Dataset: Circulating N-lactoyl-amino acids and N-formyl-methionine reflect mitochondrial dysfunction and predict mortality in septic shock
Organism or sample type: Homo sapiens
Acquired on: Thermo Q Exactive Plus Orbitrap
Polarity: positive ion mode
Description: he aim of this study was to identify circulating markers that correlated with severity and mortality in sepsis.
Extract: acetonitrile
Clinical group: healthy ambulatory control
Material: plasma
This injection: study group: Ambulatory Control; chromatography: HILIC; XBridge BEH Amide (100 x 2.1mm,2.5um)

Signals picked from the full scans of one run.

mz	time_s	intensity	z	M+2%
785.480	371	9.7e5	-	-
786.954	371	9.1e5	1	-
105.029	371	8.4e5	-	-
867.482	371	7.2e5	-	-
809.441	371	6.4e5	2	-
686.436	371	5.8e5	-	-
896.503	371	4.8e5	-	-
563.431	371	4.4e5	-	-
481.429	371	3.8e5	-	-
868.958	371	3.6e5	-	-
187.024	371	3.6e5	-	-
698.416	371	3.3e5	-	-
278.944	371	3.0e5	-	-
434.984	371	2.9e5	-	-
128.970	371	2.0e5	-	-
308.990	371	2.0e5	-	-
436.963	371	2.0e5	-	-
71.657	371	1.9e5	-	-
80.769	371	1.7e5	-	-
190.003	371	1.7e5	-	-
849.940	372	1.1e6	-	-
592.452	372	1.1e6	-	-
104.997	372	1.1e6	-	-
518.966	372	1.1e6	-	-
551.451	372	1.0e6	-	-
660.964	372	9.9e5	-	-
75.444	372	9.8e5	-	-
744.478	372	9.0e5	2	-
486.488	372	8.9e5	2	-
268.975	372	8.7e5	-	-
638.012	372	8.4e5	2	-
779.918	372	8.2e5	-	-
802.018	372	7.5e5	-	-
773.500	372	7.4e5	-	-
838.462	372	7.2e5	-	-
187.007	372	7.2e5	-	-
105.005	372	7.2e5	-	-
989.985	372	7.0e5	-	-
432.974	372	6.9e5	-	-
269.145	372	6.7e5	-	-
728.915	372	6.1e5	-	-
727.438	372	6.1e5	2	-
742.968	372	5.9e5	-	-
439.925	372	5.6e5	-	-
943.925	372	5.0e5	-	-
768.439	372	4.9e5	-	-
932.445	372	4.6e5	-	-
950.961	372	4.4e5	-	-
850.442	372	4.3e5	-	-
761.518	372	3.8e5	-	-
961.465	372	3.7e5	-	-
457.467	372	3.7e5	-	-
966.024	372	3.6e5	-	-
824.971	372	2.8e5	-	-
679.516	372	2.7e5	-	-
123.003	372	2.3e5	-	-
253.974	372	2.1e5	-	-
442.950	372	1.9e5	-	-
952.941	372	1.9e5	-	-
73.551	372	1.8e5	-	-
367.979	372	1.7e5	-	-
543.981	372	1.6e5	-	-
360.946	372	1.5e5	-	-
919.964	374	1.1e6	1	-
732.498	374	1.1e6	-	-
756.459	374	1.0e6	-	-
674.456	374	9.2e5	2	-
896.002	374	9.0e5	-	-
715.457	374	8.7e5	-	-
960.964	374	8.7e5	-	-
931.944	374	8.6e5	-	-
937.003	374	8.5e5	-	-
820.920	374	7.9e5	2	-
797.459	374	7.8e5	-	-
500.992	374	6.7e5	-	-
78.107	374	6.7e5	-	-
814.501	374	6.6e5	-	-
879.463	374	6.1e5	-	-
469.448	374	6.1e5	-	-
884.021	374	5.6e5	2	-
84.556	374	5.3e5	-	-
268.971	374	4.8e5	-	-
891.444	374	4.0e5	-	-
973.448	374	3.8e5	-	-
720.517	374	3.7e5	-	-
766.927	374	3.7e5	-	-
427.945	374	3.4e5	-	-
399.927	374	3.2e5	-	-
108.249	374	2.7e5	-	-
354.009	374	2.5e5	-	-
517.935	374	2.3e5	-	-
664.998	374	2.1e5	-	-
636.946	374	1.9e5	-	-
722.943	374	1.3e5	-	-
750.897	375	1.0e6	-	-
104.989	375	1.0e6	-	-
510.449	375	8.6e5	2	-
104.981	375	5.1e5	-	-
984.925	375	4.8e5	-	-
706.933	375	3.4e5	-	-
186.966	375	3.0e5	-	-
187.012	375	2.5e5	-	-
128.937	375	1.7e5	-	-
586.891	376	1.1e6	-	-
438.916	376	1.1e6	-	-
492.907	376	1.0e6	-	-
130.958	376	1.0e6	-	-
128.950	376	9.7e5	-	-
520.920	376	9.4e5	-	-
646.912	376	8.4e5	-	-
294.939	376	8.2e5	-	-
504.888	376	7.8e5	-	-
602.923	376	5.7e5	-	-
451.907	376	5.0e5	-	-
482.906	376	4.8e5	-	-
774.857	376	3.4e5	-	-
463.887	376	3.3e5	-	-
128.904	376	3.1e5	-	-
266.923	376	2.3e5	-	-
648.891	376	2.3e5	-	-
252.953	376	2.0e5	-	-
128.963	376	1.8e5	-	-
493.897	376	1.6e5	-	-
318.900	377	1.0e6	-	-
422.885	377	8.3e5	-	-
296.918	377	8.2e5	-	-
140.068	377	7.6e5	-	-
356.913	377	6.4e5	-	-
380.874	377	3.4e5	-	-
78.956	377	2.8e5	-	-
208.939	377	2.5e5	-	-
380.900	377	2.3e5	-	-
212.936	377	2.3e5	-	-
146.926	377	1.7e5	-	-
160.133	378	1.1e6	-	-
463.016	378	1.0e6	1	9
486.977	378	8.6e5	1	-
192.074	378	6.9e5	-	-
503.009	378	4.3e5	-	-
244.079	378	4.3e5	-	-
548.978	378	2.9e5	-	-
568.980	378	2.8e5	-	-
570.960	378	2.5e5	-	-
280.092	378	2.1e5	-	-
526.970	378	1.8e5	-	-
546.999	378	1.5e5	-	-
654.941	378	1.2e5	-	-
546.021	378	7.1e4	-	-
695.073	379	1.1e6	1	33
155.043	379	8.6e5	-	-
239.064	379	7.4e5	-	-
441.034	379	6.3e5	-	-
717.055	379	5.8e5	-	-
84.045	379	5.8e5	-	-
718.056	379	4.8e5	1	-
353.023	379	4.0e5	1	-
375.005	379	3.3e5	-	-
740.039	379	3.0e5	1	-
152.032	379	2.8e5	-	-
165.051	379	2.5e5	-	-
95.060	379	2.4e5	-	-
109.060	379	2.3e5	-	-
126.103	379	2.3e5	-	-
217.082	379	2.0e5	-	-
133.061	379	1.9e5	-	-
318.130	379	1.5e5	-	-
209.073	379	1.5e5	-	-
78.765	379	1.4e5	-	-
271.090	379	1.2e5	-	-
261.077	379	1.2e5	-	-
331.111	379	9.8e4	-	-
259.061	379	9.6e4	-	-
231.066	379	9.6e4	-	-
214.032	379	7.1e4	-	-
142.035	379	5.9e4	-	-
350.021	379	4.4e4	-	-
159.077	381	8.3e5	-	-
148.061	381	4.4e5	-	-
185.032	381	2.6e5	-	-
159.113	381	2.5e5	-	-
346.009	381	2.3e5	-	-
285.069	381	2.0e5	-	-
187.071	381	1.6e5	-	-
227.064	381	1.3e5	-	-
217.155	381	1.3e5	-	-
263.056	381	1.3e5	-	-
367.991	381	1.0e5	-	-
263.088	381	1.0e5	-	-
229.050	381	8.7e4	-	-
247.004	381	7.1e4	-	-
205.086	381	6.5e4	-	-
375.139	381	5.6e4	-	-
330.098	381	5.3e4	-	-
139.048	381	3.9e4	-	-
376.142	382	8.5e5	-	-
194.033	382	2.8e5	-	-
392.116	382	2.5e5	-	-
157.074	382	2.5e5	-	-
379.150	382	1.8e5	-	-
170.100	382	1.3e5	-	-
395.117	382	1.1e5	-	-
81.045	382	9.0e4	-	-
82.052	382	8.0e4	-	-
501.199	382	6.9e4	-	-
249.119	382	5.3e4	-	-
264.091	382	3.6e4	-	-
102.091	383	2.1e5	-	-
359.124	383	1.8e5	-	-
93.045	383	9.9e4	-	-
430.162	383	9.7e4	-	-
97.076	383	7.2e4	-	-
122.071	383	5.9e4	-	-
162.113	384	6.1e5	-	-
263.124	384	4.5e5	1	-
340.882	384	3.0e5	-	-
184.920	384	1.0e5	-	-
570.847	384	5.0e4	-	-
508.847	384	5.0e4	-	-
462.878	384	4.6e4	-	-
548.865	384	4.4e4	-	-
552.810	384	4.3e4	-	-
528.850	384	4.1e4	-	-
526.883	384	4.0e4	-	-
276.144	384	3.6e4	-	-
334.874	384	3.4e4	-	-
524.224	384	3.3e4	-	-
257.074	385	6.9e5	1	-
147.113	385	3.8e5	-	-
279.056	385	2.9e5	-	-
257.062	385	1.7e5	-	-
205.082	385	1.6e5	-	-
301.038	385	1.5e5	-	-
323.020	385	8.5e4	-	-
145.134	385	7.7e4	-	-
279.044	385	7.7e4	-	-
464.883	385	6.1e4	-	-
290.884	385	5.6e4	-	-
363.013	385	5.0e4	-	-
235.921	385	3.8e4	-	-
93.022	385	3.1e4	-	-
339.155	386	8.2e4	-	-
329.031	386	5.4e4	-	-
151.070	386	3.7e4	-	-
309.986	386	3.5e4	-	-
371.187	388	1.6e5	-	-
349.111	388	1.4e5	-	-
337.153	388	1.3e5	-	-
399.128	388	8.4e4	-	-
288.004	388	7.5e4	-	-
191.066	388	5.7e4	-	-
365.085	388	5.2e4	-	-
89.042	388	4.6e4	-	-
346.020	390	4.2e5	1	-
145.097	390	2.0e5	-	-
368.002	390	1.2e5	-	-
365.203	390	1.1e5	-	-
342.017	390	7.9e4	-	-
371.223	390	7.4e4	-	-
363.999	390	4.2e4	-	-
298.101	391	3.1e5	-	-
328.927	391	6.2e4	-	-
376.849	391	4.7e4	-	-
116.082	391	3.4e4	-	-
457.161	391	2.9e4	-	-
204.913	393	3.5e5	-	-
183.965	393	2.7e5	-	-
137.983	393	2.7e5	-	-
246.924	393	2.7e5	-	-
286.104	393	2.2e5	-	-
205.082	393	2.0e5	-	-
305.146	393	1.7e5	-	-
205.118	393	1.6e5	-	-
111.055	393	1.5e5	-	-
158.913	393	1.3e5	-	-
144.934	393	1.2e5	-	-
108.056	393	1.0e5	-	-
171.077	393	9.9e4	-	-
213.087	393	9.5e4	-	-
128.071	393	9.1e4	-	-
166.916	393	8.4e4	-	-
203.103	393	8.1e4	-	-
375.188	393	7.8e4	-	-
285.120	393	7.8e4	-	-
73.076	393	6.5e4	-	-
96.044	393	5.1e4	-	-
85.048	393	4.9e4	-	-
120.056	393	4.8e4	-	-
238.092	393	4.7e4	-	-
87.046	393	4.1e4	-	-
418.147	393	3.9e4	-	-
286.866	393	3.7e4	-	-
78.046	393	3.7e4	-	-
173.092	393	3.6e4	-	-
155.070	393	3.3e4	-	-
187.127	393	3.2e4	-	-
188.092	393	3.0e4	-	-
191.103	394	9.9e5	1	-
74.097	394	6.8e5	-	-
143.118	394	5.1e5	1	-
284.870	394	4.8e5	-	-
382.837	394	4.6e5	-	-
75.055	394	3.8e5	-	-
306.852	394	3.3e5	-	-
124.087	394	2.9e5	-	-
144.982	394	2.6e5	-	-
118.123	394	2.5e5	-	-
404.819	394	2.5e5	-	-
120.066	394	2.1e5	-	-
132.077	394	2.1e5	1	12
435.017	394	2.0e5	1	-
456.999	394	1.9e5	1	-
180.894	394	1.7e5	-	-
278.862	394	1.4e5	-	-
413.035	394	1.4e5	-	-
264.884	394	1.3e5	-	-
231.098	394	1.3e5	-	-
90.055	394	1.3e5	-	-
363.224	394	1.2e5	-	-
524.768	394	1.2e5	-	-
426.801	394	1.2e5	-	-
337.143	394	1.0e5	-	-
416.150	394	1.0e5	-	-
348.070	394	9.4e4	-	-
214.032	394	8.7e4	-	-
97.040	394	8.5e4	-	-
135.096	394	8.2e4	-	-
546.750	394	7.4e4	-	-
192.050	394	7.2e4	-	-
214.090	394	7.2e4	-	-
448.783	394	7.1e4	-	-
300.844	394	7.0e4	-	-
89.035	394	7.0e4	-	-
123.055	394	6.1e4	-	-
115.050	394	5.8e4	-	-
126.066	394	5.8e4	-	-
576.948	394	5.6e4	-	-
100.039	394	5.6e4	-	-
134.118	394	5.5e4	-	-
148.074	394	4.7e4	-	-
250.988	394	4.7e4	-	-
568.732	394	4.7e4	-	-
408.180	394	4.4e4	-	-
89.071	394	4.2e4	-	-
194.103	394	4.1e4	-	-
72.045	394	4.1e4	-	-
206.067	394	3.8e4	-	-
175.108	394	3.7e4	-	-
111.092	394	3.7e4	-	-
392.288	394	3.6e4	-	-
115.095	394	3.5e4	-	-
154.061	394	3.4e4	-	-
144.102	394	3.4e4	-	-
598.929	394	3.3e4	-	-
239.106	394	3.3e4	-	-
139.050	394	3.2e4	-	-
182.116	394	3.1e4	-	-
142.061	394	3.1e4	-	-
148.097	394	3.0e4	-	-
188.176	395	2.7e5	-	-
100.112	395	1.7e5	-	-
270.885	395	1.6e5	-	-
286.916	395	1.2e5	-	-
310.877	395	8.9e4	-	-
136.062	395	8.1e4	-	-
478.980	395	7.0e4	-	-
322.826	395	6.8e4	-	-
388.855	395	6.4e4	-	-
500.962	395	5.4e4	-	-
412.816	395	5.3e4	-	-
220.887	395	5.2e4	-	-
127.087	395	3.3e4	-	-
122.081	396	8.9e5	-	-
178.059	396	8.0e5	-	-
352.888	396	7.0e4	-	-
126.092	396	4.7e4	-	-
317.056	398	2.9e5	-	-
162.076	398	2.5e5	-	-
180.088	398	2.0e5	-	-
318.130	398	1.7e5	-	-
365.174	398	1.2e5	-	-
91.054	398	9.9e4	-	-
146.081	398	8.4e4	-	-
168.096	398	5.4e4	-	-
157.061	399	1.7e5	-	-
143.082	400	7.1e5	-	-
73.398	400	3.6e5	-	-
203.103	400	2.8e5	-	-
638.100	400	2.8e5	-	-
145.097	400	1.6e5	-	-
295.854	401	4.7e5	-	-
293.437	401	3.6e5	-	-
73.524	401	3.1e5	-	-
293.460	401	2.5e5	-	-
70.065	401	2.2e5	-	-
73.273	402	1.1e6	-	-
86.060	402	1.0e6	-	-
175.031	402	9.0e5	-	-
627.128	402	7.6e5	-	-
146.044	402	6.5e5	-	-
339.035	402	4.9e5	-	-
